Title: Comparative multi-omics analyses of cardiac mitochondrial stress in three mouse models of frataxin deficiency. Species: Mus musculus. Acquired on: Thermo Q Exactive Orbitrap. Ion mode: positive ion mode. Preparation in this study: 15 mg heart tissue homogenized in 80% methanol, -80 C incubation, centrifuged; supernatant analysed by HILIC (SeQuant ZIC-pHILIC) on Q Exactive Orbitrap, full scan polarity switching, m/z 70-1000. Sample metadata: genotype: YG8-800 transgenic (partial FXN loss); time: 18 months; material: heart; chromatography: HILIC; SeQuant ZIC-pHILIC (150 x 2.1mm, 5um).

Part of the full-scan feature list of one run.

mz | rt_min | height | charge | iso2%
188.128 | 2.34 | 2.7e4 | - | -
115.075 | 2.34 | 2.7e4 | - | -
186.148 | 2.34 | 2.5e4 | - | -
267.179 | 2.36 | 1.3e5 | - | -
289.161 | 2.36 | 1.1e5 | - | -
172.133 | 2.36 | 8.2e4 | - | -
228.232 | 2.36 | 6.6e4 | - | -
190.143 | 2.36 | 6.4e4 | - | -
166.122 | 2.36 | 5.8e4 | - | -
253.164 | 2.36 | 4.2e4 | - | -
149.023 | 2.36 | 2.7e4 | - | -
141.091 | 2.36 | 2.5e4 | - | -
349.182 | 2.38 | 4.4e5 | 1 | -
181.079 | 2.38 | 8.7e4 | - | -
221.169 | 2.38 | 7.4e4 | - | -
162.076 | 2.38 | 4.1e4 | - | -
182.117 | 2.38 | 3.7e4 | - | -
202.086 | 2.38 | 3.4e4 | - | -
370.223 | 2.38 | 2.5e4 | - | -
365.156 | 2.40 | 1.8e5 | - | -
384.222 | 2.40 | 1.3e5 | 1 | -
385.341 | 2.40 | 6.1e4 | - | -
354.284 | 2.40 | 5.9e4 | - | -
268.998 | 2.40 | 5.9e4 | - | -
170.117 | 2.40 | 5.4e4 | - | -
367.195 | 2.40 | 5.2e4 | - | -
139.123 | 2.40 | 4.9e4 | - | -
198.168 | 2.40 | 4.4e4 | - | -
389.177 | 2.40 | 3.7e4 | - | -
125.060 | 2.40 | 3.5e4 | - | -
321.130 | 2.42 | 1.4e5 | - | -
126.091 | 2.42 | 1.4e5 | - | -
344.209 | 2.42 | 6.9e4 | - | -
326.197 | 2.42 | 5.9e4 | - | -
462.290 | 2.42 | 5.0e4 | - | -
223.051 | 2.42 | 4.8e4 | - | -
193.002 | 2.42 | 4.7e4 | - | -
184.169 | 2.42 | 4.7e4 | - | -
162.091 | 2.42 | 4.1e4 | - | -
320.294 | 2.42 | 3.0e4 | - | -
209.138 | 2.45 | 8.9e4 | - | -
322.240 | 2.45 | 6.6e4 | - | -
209.072 | 2.45 | 4.9e4 | - | -
514.321 | 2.45 | 4.0e4 | - | -
179.127 | 2.45 | 3.6e4 | - | -
171.138 | 2.45 | 3.4e4 | - | -
108.081 | 2.45 | 2.9e4 | - | -
262.237 | 2.45 | 2.5e4 | - | -
199.107 | 2.45 | 2.5e4 | - | -
226.098 | 2.47 | 1.1e5 | - | -
196.096 | 2.47 | 6.7e4 | - | -
198.149 | 2.47 | 5.0e4 | - | -
273.167 | 2.47 | 4.6e4 | - | -
154.122 | 2.47 | 4.4e4 | - | -
228.096 | 2.47 | 3.7e4 | - | -
207.017 | 2.47 | 3.2e4 | - | -
153.138 | 2.47 | 3.0e4 | - | -
164.107 | 2.47 | 2.8e4 | - | -
244.190 | 2.47 | 2.7e4 | - | -
188.107 | 2.47 | 2.6e4 | - | -
140.107 | 2.49 | 9.8e4 | - | -
186.112 | 2.49 | 9.3e4 | - | -
152.107 | 2.49 | 8.6e4 | - | -
267.171 | 2.49 | 6.8e4 | - | -
297.201 | 2.49 | 6.4e4 | - | -
418.263 | 2.49 | 5.9e4 | - | -
470.295 | 2.49 | 5.8e4 | - | -
186.995 | 2.49 | 5.7e4 | - | -
207.124 | 2.49 | 5.5e4 | - | -
323.169 | 2.49 | 5.4e4 | - | -
104.107 | 2.49 | 4.7e4 | - | -
167.106 | 2.49 | 2.6e4 | - | -
277.104 | 2.51 | 1.1e5 | - | -
84.057 | 2.51 | 6.0e4 | - | -
241.227 | 2.51 | 5.1e4 | - | -
108.068 | 2.51 | 4.5e4 | - | -
340.196 | 2.51 | 3.9e4 | - | -
221.134 | 2.51 | 3.4e4 | - | -
376.195 | 2.51 | 2.8e4 | - | -
206.054 | 2.51 | 2.7e4 | - | -
221.147 | 2.53 | 3.4e4 | - | -
202.107 | 2.53 | 2.7e4 | - | -
173.128 | 2.53 | 2.5e4 | - | -
148.096 | 2.55 | 4.1e4 | - | -
81.046 | 2.55 | 3.3e4 | - | -
272.185 | 2.57 | 3.5e5 | 1 | -
369.165 | 2.57 | 2.1e5 | 1 | -
387.175 | 2.57 | 1.9e5 | 1 | -
404.202 | 2.57 | 1.4e5 | 1 | -
409.157 | 2.57 | 1.1e5 | - | -
195.057 | 2.57 | 6.0e4 | - | -
272.131 | 2.57 | 5.8e4 | - | -
218.211 | 2.57 | 5.6e4 | - | -
374.237 | 2.57 | 5.3e4 | - | -
156.102 | 2.57 | 4.9e4 | - | -
185.092 | 2.57 | 4.1e4 | - | -
279.093 | 2.57 | 2.8e4 | - | -
197.054 | 2.57 | 2.7e4 | - | -
404.248 | 2.57 | 2.7e4 | - | -
231.123 | 2.57 | 2.7e4 | - | -
